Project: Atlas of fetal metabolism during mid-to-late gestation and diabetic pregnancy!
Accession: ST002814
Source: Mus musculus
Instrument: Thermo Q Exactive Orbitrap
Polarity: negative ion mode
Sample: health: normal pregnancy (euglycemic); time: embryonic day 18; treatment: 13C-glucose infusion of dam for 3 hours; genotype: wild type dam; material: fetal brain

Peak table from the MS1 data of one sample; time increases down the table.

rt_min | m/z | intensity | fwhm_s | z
11.00 | 134.9242 | 9.1e3 | 66 | -
11.00 | 356.8973 | 9.1e3 | 59 | -
11.07 | 304.0782 | 1.7e5 | 18 | 1
11.07 | 131.0813 | 1.3e5 | 25 | 1
11.07 | 462.0660 | 1.1e5 | 21 | 1
11.07 | 230.5291 | 7.4e4 | 17 | 2
11.07 | 484.0480 | 2.1e4 | 14 | -
11.07 | 189.0722 | 2.0e4 | 25 | -
11.07 | 305.0475 | 1.9e4 | 24 | -
11.07 | 432.9698 | 1.7e4 | 18 | -
11.07 | 251.0407 | 1.6e4 | 25 | -
11.07 | 326.0600 | 1.4e4 | 21 | -
11.07 | 205.0501 | 1.1e4 | 17 | -
11.13 | 182.9299 | 3.2e4 | 49 | -
11.13 | 338.0479 | 1.7e4 | 32 | -
11.13 | 364.9840 | 1.0e4 | 53 | -
11.13 | 201.0759 | 1.0e4 | 114 | -
11.18 | 304.0605 | 9.5e4 | 21 | 1
11.18 | 94.9916 | 7.3e4 | 14 | -
11.18 | 422.0869 | 6.3e4 | 17 | -
11.18 | 370.0199 | 5.2e4 | 25 | -
11.18 | 432.1251 | 3.4e4 | 21 | -
11.18 | 248.0229 | 2.5e4 | 32 | -
11.18 | 139.0057 | 2.0e4 | 86 | -
11.18 | 214.9387 | 1.3e4 | 70 | -
11.18 | 297.9721 | 9.9e3 | 32 | -
11.24 | 196.9278 | 2.5e4 | 83 | -
11.24 | 286.0127 | 1.9e4 | 94 | -
11.24 | 94.9822 | 1.2e4 | 56 | -
11.24 | 161.0079 | 1.2e4 | 17 | -
11.24 | 187.1193 | 1.0e4 | 17 | -
11.24 | 278.9202 | 9.9e3 | 86 | -
11.30 | 235.9530 | 6.0e4 | 66 | -
11.30 | 176.9411 | 4.3e4 | 83 | -
11.30 | 224.9149 | 3.4e4 | 80 | -
11.30 | 320.9775 | 2.3e4 | 21 | -
11.30 | 94.9691 | 2.0e4 | 66 | -
11.30 | 313.9305 | 1.6e4 | 56 | -
11.30 | 236.9209 | 1.4e4 | 70 | -
11.30 | 240.8892 | 1.0e4 | 60 | -
11.30 | 171.9591 | 9.4e3 | 67 | -
11.35 | 183.0306 | 6.8e4 | 32 | -
11.35 | 136.9483 | 4.8e4 | 134 | -
11.35 | 159.1127 | 4.6e4 | 25 | -
11.35 | 328.0578 | 2.1e4 | 140 | -
11.35 | 174.9168 | 1.3e4 | 101 | -
11.35 | 116.9816 | 1.2e4 | 21 | -
11.42 | 168.9898 | 5.2e4 | 24 | -
11.42 | 302.0512 | 5.0e4 | 21 | -
11.42 | 208.9339 | 2.0e4 | 76 | -
11.42 | 382.9519 | 1.8e4 | 28 | -
11.42 | 184.9370 | 1.4e4 | 107 | -
11.42 | 360.9578 | 1.3e4 | 52 | -
11.42 | 436.9652 | 1.2e4 | 14 | -
11.42 | 279.0725 | 1.0e4 | 18 | -
11.42 | 260.8919 | 9.8e3 | 63 | -
11.42 | 199.1052 | 9.1e3 | 14 | -
11.47 | 240.8702 | 1.9e5 | 28 | -
11.47 | 238.8695 | 1.3e5 | 28 | -
11.47 | 237.8706 | 1.2e5 | 25 | -
11.47 | 234.8715 | 1.1e5 | 28 | -
11.47 | 94.9916 | 7.6e4 | 18 | -
11.47 | 239.8708 | 7.4e4 | 28 | -
11.47 | 236.8697 | 7.2e4 | 25 | -
11.47 | 242.8722 | 7.2e4 | 28 | -
11.47 | 318.8476 | 3.8e4 | 28 | -
11.47 | 411.0890 | 3.2e4 | 70 | -
11.47 | 316.8468 | 2.9e4 | 28 | -
11.47 | 162.8921 | 2.7e4 | 31 | -
11.47 | 315.8478 | 2.4e4 | 28 | -
11.47 | 312.8490 | 2.3e4 | 31 | -
11.47 | 159.8927 | 2.0e4 | 25 | -
11.47 | 160.8914 | 1.9e4 | 28 | -
11.47 | 156.8936 | 1.9e4 | 28 | -
11.47 | 314.8472 | 1.6e4 | 28 | -
11.47 | 317.8480 | 1.5e4 | 21 | -
11.47 | 320.8499 | 1.3e4 | 28 | -
11.47 | 164.8943 | 1.2e4 | 24 | -
11.47 | 158.8919 | 1.1e4 | 18 | -
11.47 | 161.8928 | 1.1e4 | 28 | -
11.47 | 376.9342 | 9.3e3 | 14 | -
11.47 | 241.8696 | 9.1e3 | 18 | -
11.53 | 601.0096 | 4.5e4 | 21 | -
11.53 | 582.0359 | 3.4e4 | 18 | 1
11.53 | 585.0459 | 2.0e4 | 18 | -
11.53 | 289.0094 | 2.0e4 | 18 | -
11.53 | 622.9909 | 1.4e4 | 18 | -
11.59 | 182.9363 | 8.8e4 | 39 | -
11.59 | 237.0068 | 2.3e4 | 14 | -
11.59 | 113.0230 | 1.6e4 | 422 | -
11.59 | 214.9330 | 1.4e4 | 56 | -
11.59 | 190.9180 | 1.1e4 | 73 | -
11.65 | 271.4725 | 7.4e4 | 32 | 2
11.65 | 565.9314 | 2.9e4 | 28 | 1
11.65 | 220.9355 | 2.2e4 | 97 | -
11.65 | 559.9283 | 1.5e4 | 25 | -
11.65 | 194.9512 | 1.5e4 | 59 | -
11.65 | 156.9385 | 1.3e4 | 63 | -
11.65 | 305.9937 | 1.0e4 | 60 | -
11.65 | 282.9058 | 9.9e3 | 42 | -
11.71 | 543.9502 | 1.7e5 | 32 | 1
11.71 | 150.9368 | 1.4e4 | 73 | -
11.71 | 280.9045 | 1.4e4 | 63 | -
11.71 | 188.9536 | 1.4e4 | 56 | -
11.71 | 272.0183 | 1.3e4 | 67 | -
11.71 | 294.9035 | 1.3e4 | 63 | -
11.71 | 152.9699 | 1.3e4 | 66 | -
11.71 | 641.9276 | 1.2e4 | 25 | -
11.71 | 234.9318 | 1.2e4 | 59 | -
11.71 | 272.4709 | 1.2e4 | 14 | -
11.71 | 165.9422 | 1.0e4 | 63 | -
11.71 | 256.8899 | 1.0e4 | 49 | -
11.76 | 180.9571 | 6.6e4 | 66 | 1
11.76 | 158.9428 | 5.9e4 | 90 | -
11.76 | 228.9312 | 3.7e4 | 66 | -
11.76 | 246.9293 | 3.5e4 | 60 | -
11.76 | 158.9748 | 2.2e4 | 73 | -
11.76 | 314.8860 | 2.1e4 | 66 | -
11.76 | 258.8913 | 1.5e4 | 114 | -
11.76 | 206.9365 | 1.5e4 | 56 | -
11.76 | 242.9133 | 1.2e4 | 53 | -
11.76 | 312.0107 | 1.2e4 | 70 | -
11.76 | 262.9070 | 1.1e4 | 35 | -
11.76 | 168.9476 | 1.1e4 | 59 | -
11.76 | 290.0164 | 1.1e4 | 56 | -
11.76 | 292.8910 | 1.0e4 | 49 | -
11.76 | 174.9402 | 9.7e3 | 60 | -
11.83 | 122.9663 | 1.5e5 | 90 | -
11.83 | 156.9419 | 1.2e5 | 80 | -
11.83 | 140.9643 | 1.2e5 | 80 | 1
11.83 | 188.9383 | 8.4e4 | 77 | -
11.83 | 184.9668 | 7.8e4 | 96 | -
11.83 | 222.9144 | 6.0e4 | 66 | -
11.83 | 140.9769 | 5.3e4 | 86 | -
11.83 | 204.9123 | 4.0e4 | 70 | -
11.83 | 192.9186 | 3.2e4 | 121 | -
11.83 | 206.9489 | 3.1e4 | 80 | -
11.83 | 134.9718 | 2.6e4 | 70 | -
11.83 | 148.9606 | 2.6e4 | 73 | -
11.83 | 194.9394 | 2.5e4 | 76 | -
11.83 | 268.0708 | 2.4e4 | 67 | -
11.83 | 290.0287 | 1.8e4 | 70 | -
11.83 | 172.9162 | 1.5e4 | 76 | -
11.83 | 233.9236 | 1.4e4 | 66 | -
11.83 | 172.9753 | 1.4e4 | 63 | -
11.83 | 189.9577 | 1.3e4 | 56 | -
11.83 | 83.9928 | 1.2e4 | 361 | -
11.83 | 485.1975 | 1.2e4 | 24 | -
11.83 | 312.9016 | 1.0e4 | 59 | -
11.83 | 238.9480 | 9.9e3 | 39 | -
11.89 | 182.8963 | 9.5e4 | 38 | -
11.89 | 323.1453 | 7.7e4 | 31 | 1
11.89 | 328.9245 | 4.6e4 | 80 | -
11.89 | 298.9129 | 3.0e4 | 76 | -
11.89 | 254.9187 | 2.8e4 | 73 | -
11.89 | 132.9830 | 2.6e4 | 66 | -
11.89 | 310.9017 | 1.9e4 | 63 | -
11.89 | 345.1271 | 1.5e4 | 21 | -
11.89 | 244.9053 | 1.3e4 | 66 | -
11.89 | 320.8951 | 1.3e4 | 60 | -
11.89 | 297.9168 | 1.0e4 | 46 | -
11.94 | 173.9564 | 1.0e5 | 73 | 1
11.94 | 232.9240 | 1.0e5 | 73 | -
11.94 | 182.9379 | 6.5e4 | 27 | -
11.94 | 250.0361 | 5.5e4 | 90 | -
11.94 | 166.9562 | 4.3e4 | 97 | -
11.94 | 138.9402 | 3.0e4 | 97 | -
11.94 | 290.8934 | 2.3e4 | 34 | -
11.94 | 153.0656 | 1.8e4 | 24 | -
11.94 | 196.9091 | 1.5e4 | 31 | -
12.00 | 154.9461 | 1.1e5 | 73 | -
12.00 | 174.9536 | 6.5e4 | 73 | -
12.00 | 206.0459 | 5.8e4 | 93 | -
12.00 | 196.9022 | 4.2e4 | 34 | -
12.00 | 143.9143 | 2.4e4 | 127 | -
12.00 | 94.9692 | 2.3e4 | 120 | -
12.00 | 321.0140 | 1.3e4 | 17 | -
12.00 | 194.8762 | 1.0e4 | 27 | -
12.06 | 306.1666 | 5.3e4 | 20 | -
12.06 | 145.0773 | 4.4e4 | 20 | -
12.06 | 309.0525 | 4.2e4 | 23 | -
12.06 | 265.0446 | 3.4e4 | 20 | -
12.06 | 244.1658 | 2.9e4 | 23 | -
12.06 | 351.0092 | 2.6e4 | 20 | -
12.06 | 281.0216 | 2.1e4 | 23 | -
12.06 | 690.0579 | 2.0e4 | 17 | -
12.06 | 357.0263 | 1.9e4 | 17 | -
12.06 | 305.0366 | 1.7e4 | 20 | -
12.06 | 201.0869 | 1.4e4 | 17 | -
12.06 | 396.1648 | 1.3e4 | 17 | -
12.06 | 116.9139 | 1.3e4 | 27 | -
12.06 | 240.1429 | 1.2e4 | 76 | -
12.06 | 261.0788 | 1.2e4 | 17 | -
12.06 | 235.1206 | 1.0e4 | 34 | -
12.11 | 265.0567 | 1.8e5 | 20 | -
12.11 | 219.0655 | 1.3e5 | 20 | -
12.11 | 229.0798 | 1.1e5 | 20 | -
12.11 | 243.0807 | 7.0e4 | 20 | 1
12.11 | 285.0378 | 6.8e4 | 23 | -
12.11 | 251.0620 | 6.5e4 | 20 | -
